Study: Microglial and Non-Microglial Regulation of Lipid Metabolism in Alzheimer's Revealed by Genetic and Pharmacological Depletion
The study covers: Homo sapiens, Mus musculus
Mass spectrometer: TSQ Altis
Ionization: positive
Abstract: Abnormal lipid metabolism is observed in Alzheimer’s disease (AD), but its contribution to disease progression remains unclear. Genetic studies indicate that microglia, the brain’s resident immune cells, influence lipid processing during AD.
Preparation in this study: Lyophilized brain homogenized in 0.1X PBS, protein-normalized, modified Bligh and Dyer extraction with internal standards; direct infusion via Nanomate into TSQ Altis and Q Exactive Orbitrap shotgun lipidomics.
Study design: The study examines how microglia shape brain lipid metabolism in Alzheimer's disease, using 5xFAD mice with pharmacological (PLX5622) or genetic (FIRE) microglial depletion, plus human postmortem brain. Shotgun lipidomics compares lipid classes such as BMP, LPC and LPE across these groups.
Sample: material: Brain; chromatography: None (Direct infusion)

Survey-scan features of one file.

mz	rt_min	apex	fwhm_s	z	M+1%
762.9	6.47	1.6e5	8	-	-
982.6	6.47	1.5e5	35	-	-
749.9	6.47	1.4e5	6	-	-
609.8	6.47	1.3e5	11	-	-
921.4	6.49	2.2e5	21	-	-
920.7	6.49	2.2e5	6	-	-
698.7	6.49	2.1e5	14	-	-
603.2	6.49	2.1e5	16	-	-
647.7	6.49	1.9e5	6	-	-
974.1	6.49	1.5e5	10	-	-
893.1	6.49	1.4e5	14	-	-
839.9	6.49	1.3e5	12	-	-
939.0	6.49	1.2e5	6	-	-
926.2	6.49	1.1e5	11	-	-
745.2	6.50	1.8e5	7	-	-
802.1	6.50	1.8e5	8	-	-
811.9	6.50	1.7e5	6	-	-
639.7	6.50	1.7e5	19	-	-
877.0	6.50	1.6e5	6	-	-
687.1	6.50	1.5e5	6	-	-
875.8	6.50	1.4e5	7	-	-
986.1	6.50	1.1e5	11	-	-
655.8	6.50	1.0e5	10	-	-
862.2	6.53	2.0e5	13	-	-
885.5	6.53	1.9e5	29	-	-
704.0	6.53	1.8e5	16	-	-
604.1	6.53	1.7e5	12	-	-
895.3	6.53	1.5e5	7	-	-
905.0	6.53	1.4e5	14	1	84
875.0	6.53	1.2e5	21	-	-
973.6	6.53	1.2e5	34	-	-
956.0	6.53	1.1e5	13	-	-
991.1	6.53	1.1e5	10	-	-
885.0	6.53	1.1e5	11	-	-
970.1	6.53	1.1e5	10	-	-
929.0	6.53	1.0e5	13	-	-
626.6	6.54	1.9e5	6	-	-
868.4	6.54	1.8e5	39	-	-
614.1	6.54	1.7e5	7	-	-
827.0	6.55	2.0e5	6	-	-
909.2	6.55	1.5e5	10	-	-
962.9	6.55	1.5e5	8	-	-
831.9	6.55	1.2e5	6	-	-
967.9	6.55	1.1e5	10	-	-
673.8	6.57	1.9e5	14	-	-
667.7	6.57	1.7e5	15	-	-
939.9	6.57	1.1e5	8	-	-
886.7	6.57	1.0e5	6	-	-
997.0	6.57	9.0e4	4	-	-
661.9	6.58	2.0e5	18	-	-
847.3	6.58	1.4e5	10	-	-
829.9	6.58	1.3e5	10	-	-
989.3	6.58	1.1e5	11	-	-
965.6	6.58	9.8e4	4	-	-
855.7	6.59	1.8e5	10	-	-
826.2	6.59	1.5e5	6	-	-
715.8	6.59	1.4e5	7	-	-
992.3	6.59	1.3e5	43	-	-
995.5	6.59	1.2e5	40	-	-
943.1	6.59	1.1e5	14	-	-
998.2	6.59	1.0e5	6	-	-
663.7	6.61	1.9e5	7	-	-
674.9	6.61	1.7e5	17	-	-
675.9	6.61	1.6e5	8	-	-
689.6	6.61	1.6e5	7	-	-
936.4	6.61	1.6e5	34	-	-
895.6	6.61	1.6e5	20	-	-
917.2	6.61	1.2e5	10	-	-
991.6	6.61	1.1e5	6	-	-
958.1	6.61	1.1e5	10	-	-
690.9	6.62	2.1e5	16	-	-
933.4	6.62	2.1e5	10	1	78
725.2	6.62	1.9e5	3	-	-
644.3	6.62	1.7e5	6	-	-
660.1	6.62	1.7e5	6	-	-
866.1	6.62	1.5e5	9	-	-
864.9	6.62	1.5e5	16	-	-
883.1	6.62	1.3e5	14	-	-
968.8	6.62	1.3e5	17	-	-
851.9	6.62	1.1e5	10	-	-
957.3	6.62	1.1e5	4	-	-
963.2	6.62	1.0e5	6	-	-
609.4	6.63	2.0e5	11	-	-
646.7	6.63	1.8e5	5	-	-
778.0	6.63	1.7e5	10	-	-
899.0	6.63	1.6e5	6	-	-
624.1	6.63	1.5e5	17	-	-
998.9	6.63	1.1e5	6	-	-
654.8	6.65	2.0e5	9	-	-
731.9	6.65	1.9e5	5	-	-
928.7	6.65	1.6e5	7	-	-
976.3	6.65	1.0e5	7	-	-
686.6	6.66	2.2e5	4	-	-
611.1	6.66	1.8e5	9	-	-
748.5	6.66	1.6e5	5	-	-
834.1	6.66	1.5e5	8	-	-
939.0	6.66	1.3e5	14	-	-
830.3	6.67	1.7e5	8	-	-
610.3	6.67	1.6e5	4	-	-
888.0	6.67	1.4e5	8	-	-
704.8	6.67	1.2e5	7	-	-
977.1	6.67	1.2e5	7	-	-
986.3	6.67	8.9e4	5	-	-
759.6	6.69	2.1e5	9	-	-
877.5	6.69	1.9e5	22	-	-
823.2	6.69	1.8e5	12	-	-
745.2	6.69	1.8e5	17	-	-
904.1	6.69	1.5e5	9	-	-
802.0	6.69	1.4e5	5	-	-
600.8	6.69	1.2e5	11	-	-
851.1	6.69	1.2e5	9	-	-
987.3	6.69	1.1e5	6	-	-
959.3	6.69	1.0e5	9	-	-
606.9	6.70	2.2e5	8	-	-
823.8	6.70	2.1e5	6	-	-
948.6	6.70	1.5e5	21	1	68
832.1	6.70	1.2e5	6	-	-
962.1	6.71	1.8e5	6	-	-
628.2	6.71	1.8e5	23	-	-
999.4	6.71	1.4e5	10	-	-
811.0	6.73	1.2e5	6	-	-
927.9	6.73	1.1e5	7	-	-
960.2	6.73	1.0e5	9	-	-
660.5	6.74	1.8e5	31	-	-
762.9	6.74	1.8e5	10	-	-
893.3	6.74	1.5e5	9	1	70
614.0	6.74	1.5e5	5	-	-
939.7	6.74	1.1e5	7	-	-
988.1	6.74	1.0e5	6	1	88
989.7	6.75	1.6e5	26	-	-
973.5	6.75	1.4e5	12	-	-
892.0	6.75	1.3e5	6	-	-
924.9	6.75	1.1e5	13	-	-
905.0	6.75	1.1e5	10	-	-
964.7	6.77	2.0e5	5	-	-
673.4	6.77	1.9e5	14	-	-
748.9	6.77	1.7e5	5	-	-
727.9	6.77	1.5e5	6	-	-
731.7	6.77	1.4e5	5	-	-
845.2	6.77	1.3e5	16	-	-
929.0	6.77	1.2e5	8	-	-
633.1	6.78	2.1e5	20	-	-
987.7	6.78	1.8e5	7	-	-
935.6	6.78	1.7e5	30	-	-
981.9	6.78	1.2e5	11	-	-
892.7	6.78	1.2e5	6	-	-
745.8	6.78	1.1e5	4	-	-
964.3	6.78	8.9e4	10	-	-
899.6	6.79	2.1e5	12	-	-
835.3	6.79	1.9e5	6	-	-
655.0	6.79	1.6e5	8	-	-
940.7	6.79	1.2e5	11	-	-
861.1	6.79	1.2e5	6	-	-
809.1	6.79	1.2e5	5	-	-
772.7	6.81	2.1e5	7	-	-
617.8	6.81	1.7e5	13	-	-
918.8	6.81	1.6e5	7	-	-
954.9	6.81	1.2e5	11	-	-
666.9	6.82	2.0e5	6	-	-
776.8	6.82	1.6e5	9	-	-
937.2	6.82	1.4e5	9	-	-
971.0	6.82	1.2e5	11	-	-
867.8	6.82	1.1e5	7	-	-
969.2	6.82	1.1e5	41	-	-
601.6	6.83	1.8e5	4	-	-
708.4	6.83	1.8e5	15	-	-
620.7	6.83	1.5e5	10	-	-
889.1	6.83	1.3e5	6	-	-
847.9	6.83	1.1e5	4	-	-
673.0	6.85	1.9e5	33	-	-
610.2	6.85	1.8e5	40	-	-
703.9	6.85	1.5e5	5	-	-
984.5	6.85	1.3e5	6	-	-
862.5	6.86	2.2e5	9	1	43
958.7	6.86	1.8e5	6	-	-
726.2	6.86	1.8e5	10	-	-
868.7	6.86	1.5e5	6	-	-
938.0	6.86	1.2e5	8	-	-
844.1	6.86	1.1e5	6	-	-
684.9	6.87	2.2e5	11	-	-
837.5	6.87	2.1e5	13	-	-
763.8	6.87	1.6e5	6	-	-
858.1	6.87	1.4e5	13	-	-
648.0	6.89	1.7e5	6	-	-
828.7	6.89	1.6e5	6	-	-
826.8	6.89	1.5e5	9	-	-
923.1	6.89	1.4e5	6	-	-
880.9	6.89	1.3e5	6	-	-
913.0	6.89	1.2e5	10	-	-
639.7	6.89	1.1e5	6	-	-
874.1	6.90	1.6e5	8	-	-
998.2	6.90	1.2e5	7	-	-
876.8	6.90	1.1e5	7	-	-
968.7	6.91	1.4e5	7	-	-
912.3	6.93	1.3e5	14	-	-
